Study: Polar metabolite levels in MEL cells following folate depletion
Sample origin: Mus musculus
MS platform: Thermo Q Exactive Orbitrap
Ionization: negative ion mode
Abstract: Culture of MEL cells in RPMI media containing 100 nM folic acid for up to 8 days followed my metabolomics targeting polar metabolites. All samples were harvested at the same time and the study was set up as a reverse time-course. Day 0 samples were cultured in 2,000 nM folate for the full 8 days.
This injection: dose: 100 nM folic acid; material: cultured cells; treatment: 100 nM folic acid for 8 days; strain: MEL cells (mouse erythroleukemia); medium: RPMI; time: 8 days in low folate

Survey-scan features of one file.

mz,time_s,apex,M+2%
580.329,115,1.1e5,-
467.280,115,9.9e4,-
353.235,115,8.5e4,-
329.191,115,8.5e4,-
287.224,115,8.3e4,-
295.156,115,7.4e4,-
209.155,115,6.0e4,-
570.380,115,5.6e4,-
229.145,115,4.9e4,-
273.135,115,4.6e4,-
215.129,115,4.6e4,-
204.089,115,3.4e4,-
209.095,117,2.9e5,-
542.348,117,2.2e5,-
436.285,117,2.1e5,-
452.280,117,2.0e5,-
281.060,117,1.5e5,-
329.235,117,1.1e5,-
258.118,117,7.4e4,-
407.222,117,7.3e4,-
213.150,117,7.0e4,-
199.135,117,6.6e4,-
192.083,117,6.3e4,-
207.140,117,5.5e4,-
450.264,117,5.0e4,-
149.010,118,3.4e5,-
554.313,118,2.1e5,-
274.125,118,1.1e5,-
153.093,118,9.4e4,-
185.075,118,9.0e4,-
495.263,118,6.1e4,-
395.258,118,5.6e4,-
225.150,118,5.5e4,-
542.312,118,5.4e4,-
528.296,120,1.8e5,-
149.098,120,8.6e4,-
249.033,120,7.5e4,-
201.023,120,7.4e4,-
215.166,120,4.8e4,-
221.083,121,2.4e5,-
202.091,121,1.6e5,-
201.114,121,1.1e5,-
177.093,121,1.0e5,-
248.990,121,7.0e4,-
230.997,121,7.0e4,-
183.140,121,6.8e4,-
240.161,122,4.2e5,-
283.192,122,3.2e5,-
173.119,122,1.7e5,-
214.182,122,1.7e5,-
114.936,122,1.6e5,-
199.044,122,1.0e5,-
134.895,122,5.7e4,-
311.151,122,4.9e4,-
181.088,122,3.7e4,-
227.166,122,3.4e4,-
169.124,124,1.5e5,-
178.067,124,1.4e5,-
155.108,124,1.2e5,-
239.093,124,8.8e4,-
170.119,124,7.0e4,-
381.205,124,4.6e4,-
140.036,124,3.8e4,-
141.093,125,2.2e5,-
89.043,125,1.3e5,-
958.525,125,8.4e4,-
277.157,125,8.0e4,-
351.035,125,7.8e4,-
343.214,125,7.0e4,-
163.077,125,6.5e4,-
139.077,125,5.8e4,-
83.014,125,5.1e4,-
291.182,125,4.4e4,-
281.177,125,4.1e4,-
331.141,127,1.5e5,-
185.119,127,1.3e5,-
258.030,127,1.2e5,-
195.103,127,1.1e5,-
151.113,127,8.5e4,-
145.124,127,7.8e4,-
167.108,127,7.0e4,-
201.150,127,6.2e4,-
341.282,127,4.9e4,-
413.240,127,4.8e4,-
307.196,127,4.1e4,-
151.077,127,4.0e4,-
285.135,127,3.9e4,-
211.098,128,1.0e5,-
269.177,128,7.6e4,-
263.129,128,6.0e4,-
220.937,128,3.8e4,-
141.056,128,3.5e4,-
171.103,130,4.7e5,-
215.111,130,3.4e5,-
228.161,130,3.3e5,-
243.172,130,1.6e5,-
213.114,130,1.1e5,-
344.037,131,4.2e5,-
111.045,131,4.1e5,-
127.077,131,2.9e5,-
